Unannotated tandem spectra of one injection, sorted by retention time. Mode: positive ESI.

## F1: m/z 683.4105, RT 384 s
143.085:59 157.950:68 173.130:80 177.142:64 184.077:70 185.096:80 187.070:76 189.122:65 199.106:65 201.159:76 233.160:71 236.068:62 265.164:79 271.146:83 274.157:71 285.096:62 286.310:61 288.317:67 301.170:61 333.172:64 367.244:70 375.252:100 376.250:64 379.402:73 391.227:67 397.284:61 453.204:59 464.381:80 487.670:70 489.980:67 499.333:62 525.090:77 548.405:64 555.310:62 563.387:61 615.731:74

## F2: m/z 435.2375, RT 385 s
105.070:51 133.062:61 147.093:57 153.007:68 179.070:49 187.064:53 211.064:44 221.948:56 226.951:46 229.925:59 231.071:61 240.140:49 247.138:70 273.068:51 292.135:76 301.139:47 314.282:67 334.136:85 355.114:48 370.933:59 375.238:51 375.852:58 383.210:58 388.229:44 391.211:54 397.237:51 405.298:72 407.311:52 417.339:72 418.301:47 421.380:44 432.283:100 433.216:62 433.261:57 433.733:49

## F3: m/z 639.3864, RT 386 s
119.089:14 124.084:10 130.999:12 137.098:14 141.094:11 164.082:12 219.131:10 220.935:10 226.944:10 237.110:11 247.142:10 315.010:11 326.202:13 331.226:36 332.222:11 360.124:12 366.162:10 416.781:10 469.145:10 490.192:11 491.206:12 509.609:11 547.236:12 563.234:18 564.227:10 565.242:13 593.332:12 601.401:13 607.388:10 608.244:15 623.351:11 625.315:13 631.236:10 635.599:11 637.265:100 637.382:19

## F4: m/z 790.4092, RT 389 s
121.030:52 135.004:55 158.968:51 177.086:63 179.142:67 226.960:60 229.154:59 287.099:54 293.092:53 293.136:54 331.221:70 347.197:51 375.244:100 376.956:52 399.256:54 408.747:55 412.155:80 423.172:57 436.286:60 439.239:51 445.207:63 468.322:49 474.371:56 497.249:51 501.372:56 506.236:49 562.235:76 563.250:54 604.269:54 605.242:51 655.373:52 726.832:54 727.304:52 755.902:69 770.323:54 786.542:79

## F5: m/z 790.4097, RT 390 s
99.047:46 163.076:33 174.025:40 206.126:36 235.097:38 237.152:49 247.092:36 277.112:38 292.959:33 323.168:47 331.228:65 362.928:34 367.179:33 373.183:40 373.810:41 375.251:68 376.211:33 380.271:33 385.294:35 389.159:39 413.269:33 417.253:43 436.299:38 441.281:39 442.093:36 488.246:33 513.336:35 622.313:49 653.368:40 669.305:33 744.430:36 772.020:37 786.516:49 787.446:41 787.950:38 788.498:100

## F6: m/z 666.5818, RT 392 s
101.958:10 115.052:7 122.070:7 160.999:8 213.160:7 237.152:7 270.313:100 271.324:11 292.098:7 321.197:7 377.320:7 398.290:7 412.381:7 417.196:8 429.249:7 432.206:8 437.090:7 439.156:7 455.236:7 492.129:7 494.258:7 523.252:9 549.259:7 567.150:8 575.297:7 581.016:9 583.374:7 583.729:8 595.260:10 602.188:7 610.327:7 623.242:9 631.432:7 639.323:7 652.341:8 663.391:7

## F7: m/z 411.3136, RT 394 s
107.087:5 109.105:5 121.064:15 121.105:5 133.084:6 143.088:7 149.135:5 151.150:5 155.065:4 157.099:8 165.092:16 171.008:5 175.109:5 185.137:5 187.165:5 209.117:11 210.140:6 212.150:5 223.150:8 227.138:6 241.162:4 250.170:6 251.043:5 253.147:6 271.154:100 272.155:9 275.124:4 295.229:5 300.166:5 309.237:5 312.270:10 366.337:5 375.303:46 376.311:10 397.295:42 409.750:5

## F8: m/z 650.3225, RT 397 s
99.045:66 109.096:90 159.113:62 161.095:68 161.143:100 169.104:69 178.123:75 181.159:68 189.090:93 253.189:75 259.200:63 301.127:93 312.191:71 314.964:60 317.112:74 319.007:90 344.153:59 348.865:62 367.286:68 371.206:69 379.139:59 416.855:72 438.310:69 457.260:60 467.341:60 490.266:59 491.348:81 495.348:60 526.186:74 531.173:68 537.158:66 551.388:66 596.444:59 602.195:85 618.412:65 648.276:62

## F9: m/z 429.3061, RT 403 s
97.024:28 143.083:33 144.054:38 157.106:35 158.965:29 159.003:39 167.073:27 168.091:37 172.119:36 187.111:35 195.114:30 205.196:29 210.117:30 263.023:33 271.154:100 272.161:30 289.082:37 291.228:36 307.130:35 307.154:29 310.189:30 343.189:36 354.714:33 356.275:28 361.228:27 361.954:30 366.322:31 369.192:31 389.242:27 391.310:32 399.179:33 409.339:27 411.305:29 413.262:34 421.708:27 426.211:33

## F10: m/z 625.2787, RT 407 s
147.125:11 293.082:13 309.203:21 335.218:21 349.181:17 388.237:11 483.172:11 491.206:13 500.177:11 505.219:11 507.238:15 517.229:14 518.230:11 529.223:14 535.230:10 545.225:25 546.218:13 547.231:12 563.247:14 564.234:18 565.238:23 565.275:27 566.279:13 567.261:19 573.214:14 578.238:16 579.260:11 593.267:14 595.251:15 598.326:11 605.238:12 605.366:12 607.257:16 613.285:12 623.252:100 623.423:14

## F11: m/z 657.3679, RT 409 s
111.114:8 127.008:15 145.017:8 173.014:19 215.058:32 233.068:15 251.080:8 257.092:6 283.122:9 284.126:5 292.979:5 299.019:5 300.132:5 301.133:9 309.200:7 325.169:19 326.172:10 327.169:5 343.178:18 349.189:6 350.237:6 369.169:5 370.194:6 371.173:80 372.177:32 373.188:10 389.184:100 390.192:25 398.694:5 425.209:6 470.241:6 514.291:5 554.250:5 654.303:7 654.377:5 654.432:6

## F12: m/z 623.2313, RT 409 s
247.130:92 248.135:42 335.221:62 475.176:40 481.843:35 486.195:38 489.225:39 491.204:34 492.258:38 500.202:38 501.225:37 503.201:36 507.231:88 508.243:38 517.223:76 517.429:35 518.227:97 523.272:35 531.214:38 533.289:34 534.231:40 535.230:51 536.237:53 545.221:90 546.217:95 547.234:43 564.232:66 565.273:95 566.241:36 566.281:60 567.254:58 573.214:100 577.249:49 578.242:40 605.243:93 606.237:36

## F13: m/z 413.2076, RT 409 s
91.059:10 93.079:13 117.067:10 121.062:34 133.088:9 145.018:21 149.128:9 163.023:9 164.120:10 165.089:32 177.110:18 187.143:10 193.117:9 209.121:10 217.050:9 227.140:11 233.068:16 255.121:9 257.150:9 261.235:13 271.154:100 272.158:34 301.136:9 305.244:9 309.201:9 326.171:15 352.280:9 353.293:10 371.176:21 372.186:12 375.320:9 376.286:9 383.168:11 389.184:14 393.261:9 411.256:9

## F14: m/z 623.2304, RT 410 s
155.082:29 200.964:38 309.199:60 335.217:54 365.739:31 466.219:37 473.191:44 475.225:29 478.798:30 480.213:30 489.223:40 489.280:29 491.210:31 499.207:31 500.192:47 500.223:40 503.210:44 507.240:38 513.181:57 517.219:35 529.221:33 538.251:35 545.222:94 546.225:83 556.230:33 564.243:39 565.240:37 565.274:61 567.261:76 573.211:100 577.248:43 591.226:44 595.250:43 596.270:50 605.241:44 606.247:48

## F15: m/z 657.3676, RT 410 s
105.904:9 111.117:23 127.004:31 145.017:12 155.092:7 160.127:8 173.014:11 175.003:8 193.062:8 200.144:7 201.113:7 215.059:30 233.070:22 236.035:7 246.054:8 252.083:8 283.119:17 285.177:8 301.136:9 309.206:16 325.169:24 326.169:13 343.179:16 343.234:8 344.184:13 367.152:13 371.102:7 371.175:100 372.178:42 389.185:96 390.190:9 391.193:9 457.349:8 509.326:7 513.314:7 630.383:9

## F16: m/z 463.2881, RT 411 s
81.935:21 87.950:27 111.116:100 112.117:20 155.119:21 160.991:20 171.068:21 176.023:18 181.054:20 186.034:19 199.174:18 201.190:25 205.019:18 239.062:19 239.082:21 249.142:22 250.044:20 261.097:19 285.170:22 289.114:26 299.126:20 309.200:24 318.165:18 318.673:18 337.162:21 368.232:20 376.161:22 397.297:19 413.294:19 420.250:21 421.238:19 424.200:19 428.186:20 436.187:29 446.200:60 447.198:29

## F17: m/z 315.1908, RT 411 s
111.116:11 112.121:2 127.077:2 199.168:5 253.088:4 261.089:2 262.174:5 271.174:5 285.294:3 306.193:5 306.694:2 309.205:67 310.208:100 311.211:31 312.213:8 313.209:5

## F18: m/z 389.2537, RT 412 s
107.048:4 113.139:5 123.082:4 129.043:5 136.965:5 146.110:5 149.024:8 150.032:6 151.008:5 159.126:5 160.989:6 199.160:4 223.147:5 251.021:5 254.092:4 259.135:6 309.204:100 310.208:37 311.205:8 325.182:4 341.144:5 343.185:5 343.219:5 349.140:5 365.035:5 370.125:4 371.175:5 372.181:4 386.745:4 387.202:8 387.276:5

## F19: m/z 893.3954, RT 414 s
135.002:61 180.047:56 192.112:78 220.072:52 226.959:82 229.208:61 236.157:53 242.933:64 271.092:58 276.182:52 309.205:100 310.204:61 311.067:66 311.158:61 332.208:62 343.219:52 349.174:52 367.176:69 401.234:57 435.290:55 447.247:60 478.220:55 481.324:56 520.363:74 587.800:60 606.322:51 627.403:53 636.398:55 651.325:51 669.341:62 716.334:57 748.258:62 811.503:52 841.454:57 845.181:53 890.604:52

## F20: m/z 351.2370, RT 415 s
111.040:3 111.124:3 116.049:3 148.119:4 187.125:3 200.178:4 205.125:3 217.124:3 221.069:3 221.151:4 222.156:3 230.134:3 247.239:3 253.069:3 263.169:3 276.198:3 291.069:3 294.054:3 294.180:3 295.174:3 303.084:3 305.062:3 309.157:3 309.205:100 310.206:31 311.204:7 313.173:4 314.174:3 333.210:3 335.214:3 349.179:11 349.254:3

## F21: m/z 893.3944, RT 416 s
173.063:92 181.165:86 184.073:71 188.087:71 210.117:68 226.954:94 229.070:70 234.085:68 256.959:78 267.148:86 268.957:70 300.243:70 309.195:89 330.100:75 372.112:78 416.213:84 428.899:67 433.229:68 433.287:65 455.296:67 457.331:70 475.304:67 489.176:100 498.325:65 514.293:73 518.282:68 539.000:65 541.405:68 562.784:83 673.364:63 704.241:63 728.036:98 759.350:67 770.164:68 874.487:71 891.486:92

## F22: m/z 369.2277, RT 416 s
121.065:6 145.018:5 157.034:5 163.028:5 165.070:5 166.079:4 171.035:5 184.207:4 191.024:4 199.169:6 201.024:4 207.062:5 214.137:6 215.062:5 215.181:4 227.134:6 233.097:6 239.238:5 242.118:5 243.064:4 254.251:5 257.188:6 261.074:4 262.088:4 263.137:5 268.089:4 294.218:5 301.126:4 309.205:100 310.206:34 311.209:5 324.164:4 329.240:4 333.279:6 343.869:5 351.155:5

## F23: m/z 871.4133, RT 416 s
135.080:100 169.057:11 173.092:11 173.115:9 209.120:20 219.108:11 227.059:11 241.121:9 285.187:9 286.153:12 303.077:10 325.100:10 343.090:10 365.310:11 397.187:11 417.347:10 419.223:26 419.255:10 420.263:11 421.226:10 448.249:11 493.259:30 494.268:17 501.199:10 566.894:10 573.181:11 583.365:10 603.420:10 610.323:10 649.336:9 703.366:15 704.410:18 777.390:17 869.475:10 869.551:9 869.598:14

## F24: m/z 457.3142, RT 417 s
122.070:72 135.087:58 138.982:69 150.141:60 151.008:57 174.096:63 175.111:61 177.110:76 215.181:66 216.116:57 219.111:67 233.057:55 243.169:63 243.191:54 249.142:99 250.104:87 301.177:54 308.226:72 309.201:78 315.179:54 317.186:61 322.271:51 329.239:85 392.108:61 393.746:67 400.747:63 423.326:55 433.199:69 439.314:91 441.316:48 442.313:58 454.248:37 455.226:51 455.271:60 455.311:100 455.699:87

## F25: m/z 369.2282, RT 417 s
111.112:4 135.076:4 145.018:10 147.079:5 147.115:4 151.110:4 185.004:5 197.118:5 233.069:4 239.243:5 249.110:4 256.133:5 293.242:4 298.225:5 309.012:5 309.093:6 309.204:100 309.698:6 310.207:17 310.672:3 311.203:4 315.186:5 324.221:5 324.303:4 325.171:5 328.236:5 329.080:4 343.184:5 351.266:6 360.052:4 367.175:5 367.208:4 367.290:5 367.671:4

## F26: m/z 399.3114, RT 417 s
67.983:14 105.071:30 131.088:18 151.076:14 158.104:19 165.072:14 175.113:16 181.103:16 187.104:23 195.113:18 196.119:18 199.151:25 208.131:14 209.131:29 211.153:22 215.136:15 223.148:59 227.182:19 241.174:15 251.178:26 253.201:14 259.238:19 262.194:15 268.173:18 269.184:15 299.276:29 327.227:15 327.731:16 341.291:24 363.303:100 364.310:62 365.310:17 371.259:15 381.314:57 397.246:15 397.313:41

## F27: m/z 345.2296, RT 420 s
45.907:45 111.116:46 137.128:44 141.997:39 156.992:38 158.978:39 171.102:40 181.111:42 183.826:41 185.102:47 199.171:100 201.170:47 205.133:62 209.031:43 215.053:51 224.160:39 237.155:37 239.099:46 246.242:53 247.214:45 250.158:64 282.177:43 284.079:45 287.214:45 290.118:38 303.101:50 303.233:44 305.259:48 307.196:37 307.245:54 309.209:51 323.226:41 331.261:40 343.218:55 343.295:46 343.341:38

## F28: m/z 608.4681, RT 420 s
111.045:10 153.094:11 159.126:9 173.134:8 201.089:9 244.129:8 247.136:8 253.198:8 257.029:9 264.928:10 267.168:8 287.032:8 292.204:10 309.204:100 310.211:12 311.208:13 312.219:8 313.187:8 315.243:8 322.271:35 323.194:9 323.229:10 323.280:11 324.171:8 325.161:8 344.212:8 345.254:9 346.182:9 377.923:8 501.386:8 540.271:10 549.243:10 561.250:9 562.316:8 576.176:9 588.380:9

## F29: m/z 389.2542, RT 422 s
95.046:5 105.068:6 130.067:6 145.013:5 149.022:9 159.118:5 167.032:6 178.086:5 179.001:6 182.157:6 199.121:5 199.171:6 208.120:6 265.077:6 280.088:6 289.207:5 293.900:5 301.962:6 309.203:100 309.341:6 309.709:5 310.207:26 310.245:5 311.793:6 325.170:9 326.091:6 333.100:5 351.184:5 355.663:6 369.173:6 371.167:5 372.177:5 387.097:5 387.174:6 387.240:4

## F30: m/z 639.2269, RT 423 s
133.101:28 145.061:28 149.099:30 237.158:32 245.153:38 309.203:45 317.158:29 317.207:63 318.215:52 351.251:43 382.160:30 411.096:28 423.234:31 429.018:29 451.221:31 465.195:39 466.208:37 479.209:54 480.210:32 505.192:42 508.263:32 517.222:36 534.221:34 535.236:53 536.235:39 552.239:39 553.231:31 561.211:36 562.210:55 573.623:30 579.221:70 595.264:86 613.256:29 619.346:43 621.244:32 637.225:100

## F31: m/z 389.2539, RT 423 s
106.050:7 129.985:6 137.016:6 149.022:13 151.074:6 155.085:6 157.099:6 167.033:17 184.115:6 195.064:8 205.085:7 205.105:7 241.122:6 258.099:9 309.203:100 310.208:25 311.208:22 313.250:6 321.190:8 329.131:6 364.226:6 367.195:9 370.175:7 371.230:5 372.184:6 387.201:5 387.254:13

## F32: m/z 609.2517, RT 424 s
149.096:28 201.046:28 275.104:34 309.200:30 325.071:30 351.225:34 391.157:32 446.228:32 448.219:29 459.219:28 464.094:38 464.210:28 487.254:32 488.176:31 504.209:28 505.252:32 506.238:36 509.214:29 518.254:57 519.236:29 521.209:42 531.243:67 532.243:36 536.212:32 537.282:32 549.244:75 550.257:38 553.252:30 566.273:43 573.256:28 577.241:29 591.261:100 591.302:30 593.434:30 594.218:30 607.338:44

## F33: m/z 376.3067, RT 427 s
133.087:12 135.088:10 147.082:11 149.138:13 166.087:10 169.016:10 175.146:11 183.120:13 202.126:10 203.185:10 225.117:11 227.206:9 235.134:12 247.070:13 259.238:11 287.233:14 289.360:9 297.075:12 297.185:10 297.219:10 299.202:9 301.230:10 309.201:100 310.207:24 312.983:9 346.120:17 347.684:15 347.955:11 354.366:9 358.989:11 361.274:10 373.172:11 374.203:12 374.712:10

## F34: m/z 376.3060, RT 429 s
105.068:11 128.057:17 131.081:13 133.080:11 147.113:15 152.110:18 157.099:13 159.121:14 161.092:13 161.133:12 163.148:15 166.084:11 187.157:15 197.112:14 203.137:11 221.145:13 223.143:12 227.038:13 242.933:13 266.147:16 267.200:16 269.228:11 270.233:14 274.098:14 287.238:16 306.757:13 309.206:100 310.175:14 310.205:42 323.179:16 338.886:13 353.167:12 359.380:11 361.277:34 373.241:14 374.266:13

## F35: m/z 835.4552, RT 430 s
184.072:49 199.050:40 239.167:42 301.084:55 315.194:39 328.157:42 334.242:47 343.131:58 365.953:42 373.105:49 415.156:42 425.173:48 437.180:48 454.184:40 496.228:40 497.188:43 509.241:58 553.293:43 584.273:57 597.287:100 609.290:48 621.297:41 622.291:48 635.333:42 649.354:52 661.320:95 662.330:81 707.358:64 737.420:42 747.398:70 749.412:49 789.439:47 817.474:42 819.470:42 831.461:46 833.434:77

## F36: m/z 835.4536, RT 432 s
243.086:50 294.939:35 319.114:37 327.098:54 327.163:37 334.224:41 357.151:75 358.842:36 371.162:46 373.116:40 429.181:52 431.264:35 507.241:39 514.226:47 551.278:56 579.289:55 580.284:44 597.287:62 610.288:43 621.295:100 634.367:47 649.352:41 650.361:36 661.322:66 707.353:70 709.383:37 747.368:38 748.385:40 749.416:46 750.420:41 772.442:50 793.811:39 817.474:68 818.482:43 832.459:44 833.463:57

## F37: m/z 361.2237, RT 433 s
104.026:5 110.033:12 117.074:6 123.040:7 173.093:8 179.086:6 180.108:5 183.117:6 194.128:13 199.171:5 199.916:5 207.130:5 209.186:5 223.132:11 226.949:6 233.148:14 234.163:5 235.130:49 236.140:6 246.095:6 249.147:5 249.189:6 273.175:8 274.190:100 275.162:8 275.197:27 284.153:6 291.198:8 301.212:5 306.180:16 308.194:6 315.194:8 319.220:5 343.221:6 344.226:6 359.230:15

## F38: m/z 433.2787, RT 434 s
117.067:42 165.124:45 183.087:52 188.076:59 200.167:42 213.166:53 219.208:47 223.100:53 223.159:52 226.954:96 233.078:52 248.037:43 250.025:47 274.187:42 277.128:46 287.143:44 289.143:54 309.197:45 311.210:54 336.151:57 344.197:48 348.255:45 349.921:52 363.254:43 367.282:45 369.244:47 373.260:42 384.205:55 391.479:47 397.241:53 400.166:43 413.193:41 413.341:100 430.397:63 431.212:51 431.276:57

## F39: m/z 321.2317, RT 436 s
94.962:8 105.070:11 107.087:10 108.086:7 115.860:7 119.083:17 121.063:7 121.101:8 133.097:9 145.100:15 149.099:9 149.130:12 157.102:7 159.124:9 161.103:7 165.127:9 179.145:7 185.132:16 186.135:8 197.126:7 203.142:12 204.147:10 217.168:7 219.175:16 238.133:7 239.181:7 247.205:10 249.186:17 257.189:13 259.195:9 275.199:100 276.206:25 303.232:27 304.239:9 319.134:8 319.222:10

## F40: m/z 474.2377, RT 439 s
135.080:8 185.112:7 213.116:7 229.054:9 235.118:10 237.165:9 267.060:10 289.132:8 291.911:7 295.252:8 309.958:9 313.211:9 338.245:9 385.130:8 386.044:8 393.135:9 397.313:7 402.287:15 409.129:8 430.164:7 433.369:8 437.672:11 438.272:100 438.359:10 439.284:29 440.007:9 440.268:31 441.281:11 447.221:7 450.218:8 455.346:8 457.337:8 471.260:9 471.294:8 472.068:8 472.358:9

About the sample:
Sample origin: Cyanobacteria
Acquired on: maXis
Preparation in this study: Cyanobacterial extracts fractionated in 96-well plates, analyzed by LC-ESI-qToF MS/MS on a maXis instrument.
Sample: method: LC-ESI-qToF MS/MS, maXis
Project: Cyanobacteria
